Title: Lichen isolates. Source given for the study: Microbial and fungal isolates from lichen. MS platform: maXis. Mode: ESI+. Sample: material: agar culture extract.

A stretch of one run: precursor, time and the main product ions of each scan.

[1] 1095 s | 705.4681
139.0377,89 158.9624,82 184.8890,101 207.0121,74 226.9519,207 277.1834,72 291.2008,91 294.9352,72 316.1542,93 326.2560,76 329.2430,86 346.9842,89 357.2772,78 378.2488,76 412.3883,82 430.9074,127 434.3536,74 437.1997,70 441.2249,89 449.3813,91 563.5150,86 577.4578,88 648.8251,72 650.4328,89 654.4138,124 657.4059,95 660.3896,78 662.2629,91 662.9955,76 663.3954,72 670.4474,84 685.6011,76 702.4055,72 702.5638,99 703.3926,99 705.4716,999

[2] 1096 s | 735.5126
120.9819,608 158.9642,413 184.8801,413 217.1007,445 239.1073,521 261.1302,478 266.1421,532 279.1322,510 301.1892,413 303.1682,500 314.2816,445 315.1502,413 362.9126,445 408.3005,424 430.9427,478 441.3038,999 456.2640,543 469.3100,489 482.3213,435 489.4241,565 519.1433,467 530.6800,619 544.8121,652 600.5124,500 640.9409,521 641.1929,489 650.4351,814 653.8494,630 655.3312,532 669.5979,521 688.7791,478 731.3950,413 731.7104,500 731.9388,424 733.4378,413 733.5421,489

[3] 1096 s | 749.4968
129.9857,66 143.1062,72 164.0040,81 173.0778,68 179.0994,79 180.1691,77 217.1071,91 224.2795,84 226.9553,79 268.1395,100 306.1942,84 311.1843,82 319.0951,66 333.1952,72 337.2292,65 363.0188,82 365.2093,79 371.1640,82 385.3857,95 411.3425,75 441.3298,81 456.8467,84 479.3840,82 507.2133,63 545.3326,90 583.8514,86 639.8731,74 651.4467,104 663.2422,82 683.6279,63 687.9384,65 711.6942,72 729.6897,75 733.4365,72 745.6689,70 749.4946,999

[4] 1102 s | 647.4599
157.1192,49 237.1385,60 255.1404,60 265.1137,70 371.2828,73 386.1986,52 396.2191,64 421.9374,59 434.0345,49 452.1155,53 489.2170,80 491.4427,64 548.4462,56 605.3994,57 628.6050,105 636.9410,56 637.1269,52 645.4455,46 645.4937,99 645.5401,45 647.4662,999

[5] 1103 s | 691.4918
133.0971,28 154.9044,28 268.2896,25 280.1876,24 311.2829,22 387.1266,22 392.2461,33 396.3326,34 423.2677,32 474.9368,24 482.0070,21 532.7135,23 534.8656,31 551.4916,41 551.8373,34 552.4823,22 553.5206,21 555.5453,30 637.2985,27 644.8525,30 647.5087,28 650.4952,30 661.1684,22 676.6108,27 689.4401,43 689.5168,29 691.4951,999

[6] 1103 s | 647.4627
101.0443,37 115.0772,33 297.1102,35 301.9052,37 333.2282,30 335.2586,37 414.2706,40 420.2307,36 427.1667,29 438.2332,41 484.6544,30 509.4574,36 540.8246,30 541.4451,30 588.0289,41 611.4879,30 640.0549,29 641.7731,34 644.4280,31 645.2833,23 645.4238,33 645.5022,41 647.4686,999

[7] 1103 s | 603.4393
123.1215,56 173.0780,114 252.2717,75 281.1913,65 306.1736,50 320.2270,60 334.2416,109 339.1584,53 348.1685,57 352.2607,60 356.3342,56 364.6933,53 436.6513,50 452.3149,65 465.0815,52 528.4590,71 541.3432,60 557.4516,49 558.4200,64 558.4577,57 559.7001,71 567.3021,60 579.8143,61 588.4695,53 589.4645,49 601.3496,45 601.4083,53 601.4716,127 603.4406,999

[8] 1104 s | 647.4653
116.0806,7 185.0695,10 214.1372,10 217.0948,10 261.1298,9 322.8391,9 349.9493,9 353.0277,8 356.0220,10 373.1875,8 396.2077,7 408.6866,8 413.0315,7 437.2333,7 437.4206,8 450.3314,10 456.7913,8 469.9224,8 503.9865,8 547.6496,7 573.0759,10 575.4608,7 580.9789,8 585.8199,8 589.4675,7 613.8717,9 631.6027,8 636.5845,8 642.5201,7 643.5233,14 643.5716,7 645.1754,8 645.4410,7 645.4899,15 647.4699,999

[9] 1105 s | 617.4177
129.9857,69 173.0699,69 217.1065,75 263.2504,134 300.1745,58 345.1627,63 399.2936,61 411.2819,57 433.0814,55 456.1322,57 465.3558,68 467.1350,61 469.3574,75 486.4037,64 533.3471,77 537.4689,57 541.4584,57 543.8833,61 549.8176,63 571.4242,58 584.6115,60 586.7645,68 615.3751,99 615.4539,83 615.5560,52 617.4219,999

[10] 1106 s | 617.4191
199.0912,57 217.1095,49 221.8419,43 226.9461,45 244.0476,41 250.1736,53 279.1921,48 301.8320,52 309.2737,45 337.1488,46 339.2887,41 340.1558,45 343.2353,62 391.4814,55 421.8068,46 501.3983,49 543.3080,43 558.3914,47 570.7390,42 571.4316,110 597.4630,52 614.3552,61 614.4470,34 615.4042,48 615.4755,28 615.5671,82 617.4238,999

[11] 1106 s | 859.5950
201.1156,88 212.9999,72 231.0180,70 235.1201,64 240.1086,62 252.1829,62 253.2080,78 280.9308,97 315.1498,150 342.8629,72 345.7991,72 349.2386,86 385.2332,61 397.2228,80 399.2062,70 403.3167,74 404.7850,90 438.3453,66 441.2284,75 441.2971,999 442.3022,494 443.3024,97 444.3132,61 454.6754,59 456.3108,64 529.8275,62 530.8267,77 551.8356,94 571.4333,69 651.4473,118 653.4422,67 653.5134,69 654.6231,70 748.7047,93 797.7677,64 839.8121,72

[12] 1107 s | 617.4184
173.0755,80 175.1368,78 206.1712,72 241.0873,80 247.1731,120 253.1384,72 261.2360,80 276.1806,80 282.1932,94 305.1503,90 305.2407,92 313.2135,72 320.8753,70 338.3376,82 361.2538,78 366.7256,94 390.9776,76 445.0128,72 446.4836,76 489.0192,82 506.4964,96 529.3833,104 556.2864,74 571.4144,94 574.9788,104 601.5811,78 613.3986,126 613.8768,96 614.4171,70 614.4539,92 615.2732,74 615.3226,80 615.4144,150 615.5190,88 615.5839,92 617.4249,999

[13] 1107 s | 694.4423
153.1702,73 155.0133,89 221.1133,89 268.0972,92 270.7859,84 280.2540,73 322.2458,74 327.1989,74 331.2436,76 334.0278,74 334.2752,107 358.9499,79 377.3091,79 395.1564,76 395.2830,76 399.6876,91 455.2613,76 477.3686,77 533.4530,74 535.5743,84 537.8014,77 551.5008,226 551.5840,87 552.4978,196 555.8124,74 599.5032,105 611.4284,119 624.9230,76 629.7735,105 651.4393,74 680.0887,86 691.4190,73 691.4727,148 692.4642,171 692.5065,181 694.4493,999

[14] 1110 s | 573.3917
146.1195,40 157.0768,83 164.9202,38 184.8990,45 219.1082,48 222.9490,40 226.9429,49 245.0872,50 256.1429,43 280.0141,40 293.2185,48 301.1166,41 339.2863,38 371.1716,51 376.4203,47 395.0138,43 396.2886,53 396.8158,37 401.2328,38 409.8099,47 411.3263,50 428.2488,63 458.3325,44 471.3862,50 486.6759,52 492.9043,41 509.8163,60 529.3969,43 554.4757,38 563.4587,53 570.3569,50 570.4536,51 570.8719,40 571.3361,38 571.4332,73 573.3969,999

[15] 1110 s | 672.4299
161.1136,82 202.9913,76 217.1069,83 232.9794,75 243.9419,82 247.0948,70 250.1295,96 255.2136,73 302.2125,80 306.2812,70 308.0882,71 311.2579,73 313.1993,97 339.2863,73 353.2504,83 377.3218,76 379.2368,73 381.3327,83 395.2433,89 459.3088,87 486.2764,71 496.8937,85 558.3066,80 562.2357,76 603.4299,129 604.4156,71 619.7193,96 653.6202,76 655.6011,75 661.9407,71 669.6282,106 669.9223,76 669.9675,106 670.4548,186 670.8781,92 672.4354,999

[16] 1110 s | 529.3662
55.0407,69 213.0434,69 214.8601,59 243.9543,71 248.1882,96 270.9660,66 310.2825,85 337.1341,59 358.9724,61 377.9975,61 394.7726,88 421.2836,56 429.2791,66 443.3390,58 460.3459,74 465.4159,59 469.3545,72 485.3420,77 513.1428,63 513.3953,63 514.4060,69 526.8123,75 527.3734,64 529.3716,999

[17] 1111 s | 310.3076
97.1001,62 105.1363,46 107.9673,50 111.0813,49 112.0462,49 114.0928,75 142.1222,67 142.1530,65 147.0811,50 149.0233,66 170.1904,76 198.1852,57 198.2216,59 209.9723,49 213.2004,58 221.9754,61 226.2091,53 253.9719,61 254.2488,69 268.2960,221 269.3034,120 286.0075,65 295.2055,71 307.8682,58 310.3101,999

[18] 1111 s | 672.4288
122.0680,89 124.0529,87 244.8412,83 253.1035,99 262.1278,79 300.0504,87 310.7105,102 316.2784,77 319.3654,79 319.6607,118 338.2827,91 345.2331,81 368.9587,75 375.3121,89 379.8806,95 386.2469,73 391.2966,75 407.7818,83 421.3286,83 425.8469,85 435.3169,85 441.2964,87 469.9279,122 483.3841,77 493.4525,104 532.8601,79 557.0142,116 614.5822,79 624.7289,81 669.4493,89 669.5516,79 669.9782,87 670.5955,79 672.4348,999

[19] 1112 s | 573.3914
173.0752,64 201.1946,71 232.9795,69 243.1592,71 261.0720,69 261.1202,73 265.9733,67 295.3013,90 304.9730,73 368.6835,74 371.1526,62 419.2436,69 428.3890,85 439.1499,64 441.2827,124 481.3820,88 503.0486,67 515.5036,66 519.1841,60 527.3783,78 557.3783,86 569.6364,66 569.8688,66 570.3533,140 570.8341,74 570.8817,86 571.3007,81 571.3547,52 571.3997,130 571.4305,71 571.5259,59 573.3938,999

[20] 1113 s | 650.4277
100.8743,38 163.1480,35 206.8921,35 211.0015,37 217.1069,41 221.1341,40 238.0438,37 243.9389,78 265.2501,41 280.1575,41 322.2317,41 339.2837,171 340.2778,41 341.2876,71 350.2624,38 357.3454,42 362.9279,38 373.2416,36 375.2669,47 385.2331,38 388.7848,55 396.2216,164 397.2171,115 398.2140,48 420.2011,56 439.2512,36 440.2185,36 494.8022,36 497.2845,39 563.3693,43 612.9750,36 647.4464,141 647.9415,58 648.4113,64 648.4548,83 650.4310,999

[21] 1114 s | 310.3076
59.9214,31 74.0924,28 94.1208,30 97.1042,44 102.0549,33 110.0936,31 111.1172,69 117.0479,31 129.9724,30 135.0979,35 142.1228,28 145.8577,32 147.0355,35 159.0465,30 166.1575,53 170.1553,37 172.1865,31 184.1937,38 195.8835,40 198.1833,74 218.8731,30 226.2163,31 226.8207,44 240.2277,26 254.2386,30 260.2788,29 262.1638,29 268.2984,285 269.2978,28 269.3310,30 270.3031,50 292.2487,32 294.2050,26 295.1932,29 308.1692,26 310.3097,999

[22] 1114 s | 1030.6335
227.1776,46 249.2023,58 301.2037,59 304.9736,51 306.1844,53 311.1974,55 385.3357,53 447.3344,58 465.3698,44 479.1934,48 548.3870,57 554.3354,45 567.3929,45 587.3880,44 588.3966,48 590.8420,51 592.1539,50 614.8351,49 616.5637,51 628.4319,51 672.4453,48 679.4043,80 695.4882,53 715.5452,46 774.0784,50 802.4682,89 877.4523,62 923.1826,50 961.8842,53 976.5135,46 1025.6871,71 1026.8372,71 1026.9052,77 1027.6605,179 1028.6998,87 1030.6423,999

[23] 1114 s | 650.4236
173.0808,68 174.0852,50 177.1129,50 217.1073,119 235.1267,64 247.0954,45 261.1304,52 265.0982,46 282.2740,55 306.9058,50 315.1580,45 322.0964,51 339.0855,47 339.2846,336 340.2894,142 341.2776,49 342.2301,47 364.7318,63 377.2519,45 383.3120,89 396.2094,47 426.2340,66 438.2245,119 504.3719,49 531.7729,52 555.3585,56 563.3182,52 595.9523,46 603.5219,55 639.4315,53 646.5274,46 647.4446,158 647.9428,77 648.4276,84 648.4753,103 650.4305,999

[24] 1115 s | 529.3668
124.1131,69 133.1019,90 158.9662,96 163.0295,87 165.1252,79 175.0199,87 223.0898,112 225.1064,81 241.9570,81 258.9479,71 271.1436,81 284.9152,69 304.9841,69 345.2412,79 408.3737,77 465.3682,175 471.3916,75 474.3954,85 484.3921,77 485.3475,71 498.8845,75 520.2560,79 521.3689,69 523.8168,116 524.9334,85 526.3115,87 526.3480,81 526.4013,85 527.3256,73 529.3709,999

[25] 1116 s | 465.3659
158.0967,100 195.1267,100 205.1500,96 239.1447,154 255.1413,83 313.2849,77 360.1511,83 360.2455,75 365.2341,73 372.6660,73 385.3829,75 447.4190,102 449.3828,137 450.3624,77 453.5062,79 462.2839,118 462.7376,83 463.3201,91 465.3705,999

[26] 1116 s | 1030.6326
185.1649,71 225.1275,79 244.1323,79 245.1877,80 328.1812,85 329.1830,75 339.2948,72 340.2670,84 360.2077,67 393.3633,72 394.1532,80 397.2771,105 413.3039,69 441.2779,67 442.2991,71 446.2704,84 447.2632,74 467.3301,74 469.3115,72 537.3738,69 557.4293,77 579.3939,72 596.4263,87 620.8812,77 651.4194,115 673.4393,79 686.4378,71 759.7704,85 792.8195,80 924.9138,77 1025.6973,202 1026.7355,72 1026.8691,69 1027.3518,72 1027.6937,217 1030.6432,999

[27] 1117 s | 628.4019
133.0925,131 175.1396,90 192.1493,100 194.1156,100 196.9656,111 221.1401,100 256.2387,111 266.1618,118 291.7212,93 294.2383,75 311.1915,116 311.3039,139 312.3072,134 315.2388,131 340.3535,90 356.2155,88 357.2273,116 374.2331,173 416.2580,139 523.3697,116 530.4776,67 568.8627,103 571.4386,129 609.4670,85 611.4661,85 613.7490,139 617.9165,131 624.6285,155 625.3823,82 625.6251,173 626.5813,93 628.4041,999

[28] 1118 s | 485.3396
118.0768,78 135.1575,76 159.1162,87 168.1847,87 173.1613,104 241.1235,61 356.2694,98 357.4048,70 363.0333,74 409.3380,107 438.3398,52 441.3016,83 441.9732,102 442.2723,61 442.3080,229 443.3020,70 451.1970,85 481.4598,67 482.4366,63 482.5085,87 483.2146,122 483.3151,57 485.3435,999

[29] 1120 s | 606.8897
123.1212,100 173.0802,74 188.1061,126 191.0988,77 243.0191,72 315.2185,70 319.1764,81 334.1764,109 334.2396,198 335.2177,83 335.2494,128 338.2345,72 352.2444,87 356.2581,75 371.6506,66 376.2307,89 393.3023,74 401.3479,89 441.3082,66 455.2733,87 484.2852,81 492.1262,70 495.1819,75 570.4718,66 570.5051,98 588.4587,132 603.3045,81 603.4012,245 604.4105,117 604.5202,72 605.0800,58 605.3585,62 606.8943,999

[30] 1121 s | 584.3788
175.9966,86 177.1152,77 223.2404,83 226.9612,101 293.2011,62 326.6770,69 337.1488,67 354.9789,76 387.7454,70 396.2531,67 499.3815,64 515.8834,65 537.2523,62 538.3923,65 547.3284,74 580.4036,60 581.3561,83 581.4316,52 581.9006,62 582.3257,58 582.3920,124 584.3816,999

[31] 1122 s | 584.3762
84.0625,47 108.0811,37 135.0467,59 144.0769,38 173.0752,41 177.1178,36 217.1358,43 221.1428,57 265.9635,47 311.2825,47 322.7318,42 332.2730,40 461.7776,42 483.4102,36 511.2329,48 521.3994,42 556.3754,38 559.5959,47 573.4047,37 574.4059,59 580.5952,35 581.3707,54 581.6237,46 582.4006,84 582.5871,44 584.3817,999

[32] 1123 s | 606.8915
124.0041,80 164.0778,76 172.9286,91 173.0816,84 175.1288,88 227.8645,72 253.2587,82 254.2488,97 301.1512,84 310.3160,116 311.2966,74 334.2405,135 335.2513,122 336.2320,69 352.2459,213 353.2500,158 375.2396,103 437.3332,80 455.2654,72 458.5200,86 501.3893,84 505.3725,86 508.5408,80 516.3624,86 558.5041,99 572.4661,76 595.4213,120 602.6504,70 603.4175,185 603.7062,112 603.8998,139 604.0814,91 604.3079,80 604.4183,168 604.5059,101 606.8942,999

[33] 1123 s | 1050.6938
125.0569,62 154.1224,65 227.1767,100 233.2681,74 293.1947,65 311.1947,55 323.2505,63 342.2055,134 346.6990,58 352.2458,140 370.2672,79 391.2490,55 409.2845,55 455.2917,87 466.2836,56 473.2920,68 477.2858,63 483.3405,74 488.3062,62 587.4059,56 596.4381,55 633.5105,66 650.4152,86 699.4575,84 700.4536,73 895.6077,57 929.6017,58 939.6537,58 1036.7098,56 1044.6620,123 1045.6584,882 1046.6603,999 1047.6737,355 1048.1283,59 1048.6605,253 1050.7059,106

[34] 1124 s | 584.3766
88.9042,48 150.1212,41 217.1067,38 249.0638,34 254.2386,35 263.9680,35 265.9702,34 349.2649,39 430.8976,37 431.4638,65 461.2649,42 487.3967,34 491.3153,39 493.4042,33 513.4274,34 519.3568,37 524.3856,39 542.4366,60 542.4691,47 552.5049,39 553.1694,39 554.2185,35 564.3525,36 565.3364,47 573.4148,35 581.2845,35 581.3760,33 581.9064,49 582.1987,46 582.3892,131 582.5253,37 584.3801,999

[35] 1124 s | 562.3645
176.1525,73 226.9493,60 239.1629,90 251.1286,48 269.9745,45 276.1510,51 282.2937,73 282.9562,71 311.3460,51 326.2026,51 332.6725,69 337.1965,50 362.9242,58 388.7928,48 406.0236,66 430.9224,58 460.4147,46 466.3529,59 477.1602,45 506.3444,48 536.8836,73 542.3721,61 543.4290,49 545.5524,46 551.3746,177 558.5706,53 558.8387,56 559.3845,145 559.5029,58 560.3854,102 562.3687,999

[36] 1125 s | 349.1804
104.8755,26 129.9837,33 148.0824,30 159.1369,40 175.0345,25 193.1936,27 206.8724,27 222.9853,31 235.8322,27 251.1794,33 266.7145,31 278.7872,30 291.1304,34 324.8995,32 347.1967,20 349.1843,999

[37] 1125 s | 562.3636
135.0910,60 187.1472,42 254.1406,60 265.8830,48 275.8869,41 289.1472,42 305.1614,43 316.1588,49 321.1364,45 335.2956,42 349.2617,41 371.1706,40 439.7559,59 455.3175,43 456.3672,51 474.2698,64 486.2469,38 489.2404,42 496.9438,48 498.3735,49 503.0900,41 541.3810,40 548.4431,51 552.5057,42 557.6122,50 559.1313,52 559.2820,45 559.3794,119 559.8804,53 560.3884,112 560.4358,93 560.5347,59 562.3688,999

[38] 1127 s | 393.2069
112.9901,53 157.0372,57 165.8087,57 168.0433,84 177.0520,50 186.8858,60 230.1601,64 247.1266,51 255.9332,50 256.0797,68 264.0589,53 269.8603,80 309.8486,54 327.0014,53 331.1644,70 335.1679,53 335.3064,60 352.2025,74 360.2337,61 361.6631,54 375.3175,57 376.2937,53 389.9635,50 391.1593,58 391.1908,62 391.2621,54 393.2095,999

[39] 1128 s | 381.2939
107.9696,56 119.0872,83 158.9611,61 197.1139,72 203.1165,69 226.9556,62 259.1657,47 279.2725,75 323.2190,56 335.1898,66 341.0822,50 341.2697,54 352.0195,56 378.2228,69 379.1902,56 379.2454,58 379.3207,42 381.2966,999

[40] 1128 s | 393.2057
123.0399,65 129.9996,66 174.1744,52 209.0451,53 225.0585,72 226.9443,130 227.0965,59 275.0246,65 278.8502,75 281.1549,75 314.2611,68 322.7182,53 334.2794,63 345.3188,71 381.0499,66 389.2767,46 390.2978,80 391.2383,35 391.2950,60 393.2104,999
